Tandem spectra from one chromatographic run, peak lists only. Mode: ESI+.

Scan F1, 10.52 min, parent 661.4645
661.4642 100
489.3511 17
405.2235 16
467.3739 12
195.0962 7
490.3549 7
607.3783 6
155.1105 6
264.2737 6
552.3544 5
489.4719 5
174.1233 5
522.5295 5
224.0918 5

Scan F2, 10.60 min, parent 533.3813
282.2792 100
299.3065 35
281.2948 29
533.3814 20
531.3185 8
219.1709 7
229.1463 6
256.2542 6
309.1402 6
399.3664 6
125.1379 5
281.0052 5
378.2998 5
206.8897 5

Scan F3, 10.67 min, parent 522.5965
522.5965 100
271.3167 4
480.5169 4
519.4059 3
97.0636 3
123.1183 3
256.2699 2
268.3072 2
520.5864 2
137.1007 2
252.2666 2
206.9422 2
466.2910 2
290.9616 2

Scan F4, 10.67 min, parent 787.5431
184.0737 100
787.5367 21
185.0772 11
727.5261 10
271.1740 9
120.9136 8
784.5989 7
82.8786 7
156.1444 6
125.0032 6
688.6303 6
747.4854 6
184.1036 6
138.1734 6

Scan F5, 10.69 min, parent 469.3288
467.5392 100
466.5343 80
318.7837 15
469.3290 14
107.0883 14
355.1580 13
219.0620 12
254.2883 11
448.1555 11
243.2838 11
121.1017 10
192.1826 10
299.3215 10
177.1134 10

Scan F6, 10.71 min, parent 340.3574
340.3551 100
338.3348 22
242.2491 14
214.2136 13
111.0825 12
102.0939 12
46.0750 10
86.0961 10
279.8465 10
296.1212 10
297.1449 10
128.1038 10
107.0841 9
151.1525 9

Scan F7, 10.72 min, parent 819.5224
819.5195 100
184.0722 62
816.5605 60
817.5632 39
259.0985 20
761.5261 18
647.4236 17
300.2953 16
760.4916 16
817.6419 16
703.4559 15
265.2845 15
344.1534 15
816.6855 15

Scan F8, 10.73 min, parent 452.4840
452.4817 100
226.2535 24
135.1202 16
156.1792 15
432.3730 15
416.3991 15
393.2207 14
177.0683 14
258.2849 13
282.3146 13
450.4916 12
230.2457 12
379.3480 12
421.2646 12

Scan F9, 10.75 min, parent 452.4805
452.4832 100
256.2577 20
254.2861 14
228.2337 13
124.1147 10
173.1776 9
70.0729 9
214.2137 8
411.2630 8
229.2391 8
162.9076 8
293.0367 8
263.1601 7
200.2006 7

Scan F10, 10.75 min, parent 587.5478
587.5461 100
117.0912 9
215.1515 9
473.2787 9
107.0860 8
412.0576 8
444.2495 8
179.0681 8
345.1258 8
469.3172 8
199.1304 8
82.9437 7
584.6145 7
271.3359 7

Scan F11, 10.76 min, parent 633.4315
633.4318 100
264.2694 27
521.3093 18
409.1803 18
522.3043 15
523.3148 14
241.0715 13
265.2747 13
631.3986 12
516.4628 10
569.3167 10
343.9525 9
195.0395 9
109.1031 9

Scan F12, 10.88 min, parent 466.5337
466.5342 100
242.2797 12
130.0753 9
222.1201 9
411.3597 8
239.1463 8
464.5450 7
181.0767 7
426.2889 7
106.1070 7
358.9961 7
423.2695 7
123.1157 7
450.5099 7

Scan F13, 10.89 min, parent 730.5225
279.0876 100
730.5181 80
297.0980 43
184.0722 42
673.4603 41
353.1597 34
674.4658 18
621.3567 18
207.1029 16
354.1603 16
228.0880 16
235.0931 15
561.3390 15
728.5002 14

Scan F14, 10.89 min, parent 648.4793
264.2687 100
282.2751 49
286.1440 47
378.2267 41
406.2184 26
245.1156 25
304.1609 25
593.3419 23
263.1278 21
287.1389 19
407.2365 19
416.2727 18
424.2271 17
337.2390 16

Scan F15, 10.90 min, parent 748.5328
748.5309 100
709.3796 45
605.5444 25
711.3839 22
688.5120 21
606.5543 18
710.3814 18
603.5351 13
554.4114 13
184.0744 12
228.0867 12
604.5432 11
463.2235 10
576.3837 10

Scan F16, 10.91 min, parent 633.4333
633.4336 100
521.3118 37
264.2690 28
631.4011 20
409.1787 15
241.0733 12
195.0620 11
411.2119 11
522.3491 11
87.0450 10
141.1713 10
630.6104 10
170.0532 10
515.3129 10

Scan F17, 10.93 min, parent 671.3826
671.3801 100
561.3356 37
669.4030 25
668.5809 19
206.8963 18
87.0448 17
449.2174 17
192.1135 16
99.0793 16
279.1020 16
174.1443 15
475.3051 15
117.0928 14
549.4869 14

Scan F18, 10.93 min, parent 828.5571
828.5567 100
316.1518 17
207.9872 15
334.1636 14
352.1782 14
264.2708 13
295.1185 13
245.0913 13
87.0458 12
146.9854 12
310.1017 11
439.2614 11
770.4603 11
305.9780 10

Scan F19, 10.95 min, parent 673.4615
673.4642 100
671.3840 21
499.3492 17
109.1002 16
561.3323 16
449.2021 16
139.0764 14
268.2564 13
229.1604 13
646.9075 13
592.5029 12
632.5135 12
292.3040 12
449.1726 12

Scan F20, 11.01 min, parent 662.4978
662.4941 100
550.3717 16
421.3063 15
523.4702 12
264.2729 11
420.3072 11
121.9500 9
265.2548 9
602.3058 8
659.4338 8
198.8676 8
495.2663 8
227.2009 7
522.5266 7

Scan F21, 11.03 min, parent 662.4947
662.5031 100
264.2701 32
109.1038 20
266.2913 17
233.1778 17
602.8218 16
300.2747 16
382.2379 16
450.3124 16
250.8259 15
299.2567 15
660.4826 15
295.1936 15
408.3302 15

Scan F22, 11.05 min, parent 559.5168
559.5142 100
298.9670 21
475.1275 16
115.0796 15
437.2016 14
241.1766 14
284.2597 14
172.9763 14
429.2083 13
184.0420 13
557.4488 13
557.5980 13
368.9893 12
263.1151 12

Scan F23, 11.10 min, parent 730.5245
730.5229 100
294.1342 66
184.0746 59
297.0952 37
251.0958 27
477.3276 25
533.5179 20
391.2823 20
147.0775 18
670.5010 17
360.9248 16
239.1074 16
510.9816 16
621.3783 16

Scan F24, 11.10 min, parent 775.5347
775.5327 100
184.0742 35
663.4046 18
185.0769 16
293.2080 15
87.0425 15
589.5682 14
643.4326 13
661.6123 13
570.9232 13
633.8929 12
371.2405 12
355.0753 12
615.3971 12

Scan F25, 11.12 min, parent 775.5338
775.5321 100
184.0744 16
663.4329 14
80.9502 13
371.2542 13
583.3291 12
597.4760 12
106.9506 12
222.8681 12
242.2837 12
773.4280 12
222.1180 11
773.6122 11
146.9809 11

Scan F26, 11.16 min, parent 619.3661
619.3679 100
573.3550 41
264.2682 35
475.9977 31
617.4153 29
540.0513 28
280.2743 25
574.3679 25
616.5998 23
539.9990 23
617.5948 22
125.9918 20
97.1027 20
282.2827 20

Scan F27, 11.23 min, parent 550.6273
550.6281 100
533.5535 15
264.2703 12
548.5035 11
398.2301 11
514.5173 11
101.0177 10
118.0756 10
548.5501 10
415.3202 10
207.0648 9
213.1965 9
206.8961 9
546.5082 9

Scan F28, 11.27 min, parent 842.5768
842.5712 100
346.1624 9
184.0661 8
203.1288 7
782.5610 7
785.5741 7
200.1211 6
607.8094 6
188.0519 6
670.4344 6
364.1746 6
469.3259 5
302.1649 5
255.1888 5

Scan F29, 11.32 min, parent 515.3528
515.3546 100
513.4316 19
256.2608 17
107.0921 16
320.3038 14
147.1178 13
258.1344 13
513.5143 13
512.4326 12
284.2727 12
196.1820 12
354.8314 12
427.2622 12
512.4907 12

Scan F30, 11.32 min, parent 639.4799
225.0743 100
179.0717 16
226.0744 13
283.2626 13
197.0793 12
265.1307 12
225.1131 10
151.0716 8
264.1181 7
88.0473 7
140.1406 7
161.0610 7
264.2641 7
575.4800 7

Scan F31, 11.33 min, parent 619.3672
619.3682 100
264.2643 51
573.3636 44
262.2516 28
616.5787 24
617.4575 24
493.2509 21
603.4017 16
604.9897 16
616.3268 16
463.3889 15
617.5464 15
171.0755 14
574.3647 14

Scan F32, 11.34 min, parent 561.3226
559.5132 100
559.3742 92
561.3242 57
515.3224 32
451.2994 22
282.2746 20
558.4823 18
516.3170 15
281.3013 15
310.3107 14
355.3372 13
106.9647 12
191.2052 12
265.2765 12

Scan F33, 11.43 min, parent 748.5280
748.5269 100
320.1519 98
251.0912 34
702.4031 31
338.1597 30
666.5408 29
184.0731 27
687.4705 26
363.2164 23
662.4791 21
619.3574 20
605.5441 20
688.5109 17
269.1001 17

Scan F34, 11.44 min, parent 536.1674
299.0618 100
264.2686 74
299.3095 66
281.0521 54
284.2896 31
149.0495 29
282.2809 28
471.7969 28
534.5588 28
281.3112 25
300.0856 24
283.2783 24
503.1030 22
107.9685 22

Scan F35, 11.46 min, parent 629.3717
629.3708 100
364.2049 7
157.1194 6
117.0884 6
328.2972 6
218.0360 6
454.1881 6
572.5022 6
399.3179 6
546.9824 6
585.3973 6
542.4914 5
559.4986 5
509.4529 5

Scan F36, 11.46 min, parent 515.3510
515.3541 100
469.3129 18
335.1579 16
512.5129 15
369.8104 14
102.0915 13
191.0238 13
200.1331 12
241.2197 12
274.2579 12
513.2603 12
487.3147 12
323.1670 12
344.0114 12

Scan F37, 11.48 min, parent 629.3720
629.3708 100
283.2550 7
449.3842 7
571.5433 6
133.0851 6
216.9338 6
117.0916 5
313.2740 5
552.3326 5
435.4242 5
466.3034 5
196.8648 5
544.5491 5
194.0496 4

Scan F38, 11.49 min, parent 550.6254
550.6272 100
133.0851 18
383.4236 15
121.0643 14
313.3233 14
548.5271 14
109.1031 13
495.5773 13
494.5688 12
349.1777 12
464.5194 12
254.2846 12
548.6016 12
297.2097 11

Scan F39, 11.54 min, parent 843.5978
843.6019 100
563.2285 36
184.0709 31
328.2378 20
516.3164 15
776.5120 14
619.2914 14
784.4755 13
107.0475 13
347.1617 13
262.1725 12
619.3740 12
684.6380 12
828.0173 12

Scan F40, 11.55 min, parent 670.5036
670.5019 100
558.3804 26
446.2519 19
629.3839 16
177.0905 14
668.6479 8
291.1967 7
180.1159 7
559.3810 7
313.8176 7
297.2454 7
87.0427 6
255.2281 6
467.0142 6

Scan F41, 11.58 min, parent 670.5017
670.5012 100
558.3751 26
446.2568 12
559.3771 11
177.0877 4
334.1229 4
337.2363 3
205.1378 3
446.8521 3
311.2815 2
202.1210 2
203.1312 2
178.0990 2
116.0371 2

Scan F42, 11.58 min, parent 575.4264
575.4286 100
463.2984 39
573.3622 19
573.4272 15
517.4266 12
310.3123 12
515.4570 12
465.3263 12
527.3491 12
266.2525 11
118.0845 11
251.1662 11
316.7817 11
351.1783 11

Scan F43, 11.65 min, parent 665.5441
276.1230 100
204.1391 69
294.1291 28
174.1308 22
558.3739 20
277.1271 19
662.4733 18
248.1283 17
602.4582 17
202.1273 16
266.1276 16
663.4647 16
311.2949 15
177.1287 14

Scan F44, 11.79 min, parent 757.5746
184.0743 100
757.5731 83
645.4492 25
646.4134 13
146.9805 13
125.1387 11
504.1228 10
86.0930 9
258.1653 9
155.1113 9
223.0918 9
694.4633 8
661.6232 8
299.0791 8

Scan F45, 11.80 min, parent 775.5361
775.5370 100
184.0751 18
772.6072 18
771.6218 10
429.2361 9
423.7720 9
703.2496 9
505.3330 9
86.1133 9
157.1256 9
200.1262 9
773.6274 9
287.1884 9
215.0715 8

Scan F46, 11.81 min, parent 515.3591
515.3568 100
283.2663 24
285.8794 18
85.0307 17
256.2666 16
185.0262 16
476.2927 15
513.5132 15
284.2681 13
331.1984 13
111.1168 12
305.2816 12
512.4944 12
408.7867 12

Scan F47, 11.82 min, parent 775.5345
775.5321 100
146.9809 15
772.6198 12
184.0775 12
773.6146 11
101.0740 10
612.4119 10
771.4832 10
663.4075 9
641.9554 9
219.0799 9
771.6067 9
158.9641 9
203.1313 9

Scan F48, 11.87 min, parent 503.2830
503.2826 100
176.0645 18
501.3714 14
457.2789 14
147.1180 13
125.0933 13
281.0015 13
107.0861 12
264.2837 12
399.2424 12
133.9718 11
232.0680 11
500.4617 11
500.5331 10

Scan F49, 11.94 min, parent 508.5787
508.5798 100
256.2615 12
200.8599 11
89.0622 10
464.5103 10
470.3805 10
208.7940 9
172.0420 9
127.1115 9
398.1997 8
506.5638 8
132.0796 8
384.1296 8
287.1904 8

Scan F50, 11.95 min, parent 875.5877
875.5896 100
872.6203 81
873.6157 33
323.1098 25
420.2041 20
873.7256 19
302.2142 18
227.9895 16
171.1177 15
323.0036 14
871.6035 14
200.1224 13
290.1760 13
858.5038 13

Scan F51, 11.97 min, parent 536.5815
284.2983 100
282.2817 76
264.2761 55
281.2967 50
426.8095 47
424.8107 43
318.8056 38
123.0832 38
242.2902 35
265.2647 34
431.7960 34
337.8119 32
172.8620 31
240.1876 30

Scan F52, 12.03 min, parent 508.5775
508.5790 100
256.2664 22
506.5770 10
123.1158 9
132.0758 9
352.8201 8
459.1585 8
256.3040 8
234.7740 7
457.6859 7
472.4881 7
309.3671 7
492.5378 7
505.2831 7

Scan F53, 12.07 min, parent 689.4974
689.4941 100
577.3727 28
578.3720 16
577.4523 13
183.2125 13
404.2113 12
538.5958 12
631.4963 11
686.4512 11
131.0317 11
545.4596 10
620.5219 10
241.0657 10
82.9185 10

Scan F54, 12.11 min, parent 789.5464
789.5479 100
184.0737 54
185.0783 17
786.5870 16
649.5154 15
296.2920 11
666.4880 10
203.1327 10
279.0886 10
725.6496 10
400.3356 10
242.8464 9
162.0082 9
503.7442 9

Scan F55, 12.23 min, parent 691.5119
691.5123 100
689.4961 24
467.2538 10
579.3882 8
580.3894 6
276.1350 6
572.9001 5
577.3715 5
556.8844 5
416.3065 5
581.3909 5
215.1754 5
625.2885 5
163.0019 5

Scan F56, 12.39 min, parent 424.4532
424.4530 100
200.2040 21
63.9961 17
256.2653 17
201.1989 15
379.3153 13
375.1764 13
175.1620 12
367.3782 12
172.1731 12
228.2312 12
88.0749 11
158.1587 11
399.3008 11

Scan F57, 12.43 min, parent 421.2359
200.2016 100
228.2338 61
172.1620 57
108.0429 56
102.0918 54
99.1191 52
338.3326 51
214.2546 47
322.3038 46
321.1369 44
229.2338 43
158.9566 41
256.2702 41
421.2387 39

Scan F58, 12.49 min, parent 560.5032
560.5016 100
515.3215 26
133.1037 20
411.2477 18
248.1289 18
145.0256 18
279.1090 17
377.9634 17
209.0897 16
330.9432 16
534.5859 16
557.5876 16
501.3832 15
345.1819 15

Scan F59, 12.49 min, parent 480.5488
480.5520 100
254.2850 28
226.2577 23
259.2896 15
153.1288 14
421.2118 13
478.4137 13
229.2305 13
258.1893 13
478.5114 12
284.3472 12
282.3095 11
97.0969 11
284.2895 11

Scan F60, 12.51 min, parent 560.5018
560.5009 100
515.3284 24
502.9645 10
133.0876 8
420.2373 8
209.1187 7
343.8094 7
180.1154 7
405.2112 7
284.2941 7
425.0144 7
503.1964 7
280.2692 7
243.2497 7

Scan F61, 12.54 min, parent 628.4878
560.5023 100
561.5019 91
562.5029 33
562.1779 17
258.1604 15
234.1773 14
559.5182 12
200.9553 11
520.4146 11
155.1400 10
277.2091 10
388.3598 10
298.2561 9
394.7871 9

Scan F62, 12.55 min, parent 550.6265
550.6246 100
548.6161 9
173.9661 8
312.1320 8
243.2805 7
270.2796 7
533.5601 7
95.0956 7
227.1135 7
512.4911 7
242.3017 7
139.0745 7
218.9236 7
438.1916 7

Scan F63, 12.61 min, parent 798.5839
798.5821 100
794.5209 18
560.4917 12
796.6272 12
687.4636 11
151.0836 10
184.0738 10
794.4829 10
793.5486 10
118.0862 10
213.1613 10
560.5419 10
211.0855 9
164.0153 9

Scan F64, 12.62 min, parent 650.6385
264.2659 100
282.2733 23
647.4307 16
302.3129 12
632.6553 11
648.4167 11
169.1903 10
252.2725 10
265.2711 10
326.3151 9
230.0460 9
262.2478 9
220.9747 8
242.2861 8

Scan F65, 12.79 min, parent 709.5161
551.3267 100
607.3891 97
663.4529 84
664.4561 57
495.2693 47
608.4040 45
705.5228 28
552.3320 26
496.2693 21
439.2107 19
665.4653 16
459.2785 13
609.4003 12
192.0752 11

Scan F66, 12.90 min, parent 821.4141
685.4434 100
686.4443 60
687.4344 19
157.1350 12
685.2936 12
184.0644 11
586.5130 10
726.4871 10
753.4106 10
158.1286 10
562.9866 10
677.5154 10
683.9829 10
686.5934 10

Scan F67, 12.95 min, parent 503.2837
503.2824 100
458.2868 19
457.2769 18
341.1941 13
449.2928 12
495.9771 11
372.1778 11
454.3378 11
162.0440 11
231.0522 11
162.9943 11
346.1653 11
457.4744 10
253.1392 10

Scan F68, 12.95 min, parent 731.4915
687.4411 100
686.4411 90
688.4442 25
687.5343 6
184.0736 5
685.4370 4
617.4968 4
705.4650 3
660.5837 3
689.4520 3
728.6306 3
641.3613 3
688.5389 3
592.4816 3

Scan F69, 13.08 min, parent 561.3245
561.3273 100
559.3773 63
559.5157 59
284.2916 21
515.3094 19
242.2833 14
228.1183 14
162.0489 13
185.0819 12
558.6161 12
520.5011 12
458.2778 12
282.2094 12
271.3135 12

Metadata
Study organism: Homo sapiens
Mass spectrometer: maXis
Preparation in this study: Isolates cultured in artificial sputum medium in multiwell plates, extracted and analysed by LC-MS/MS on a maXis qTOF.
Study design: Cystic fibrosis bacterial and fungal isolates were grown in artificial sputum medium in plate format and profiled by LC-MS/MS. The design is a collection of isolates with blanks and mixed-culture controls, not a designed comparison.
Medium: artificial sputum medium
Material: culture
Title: CF Strains ASM Media
Accession: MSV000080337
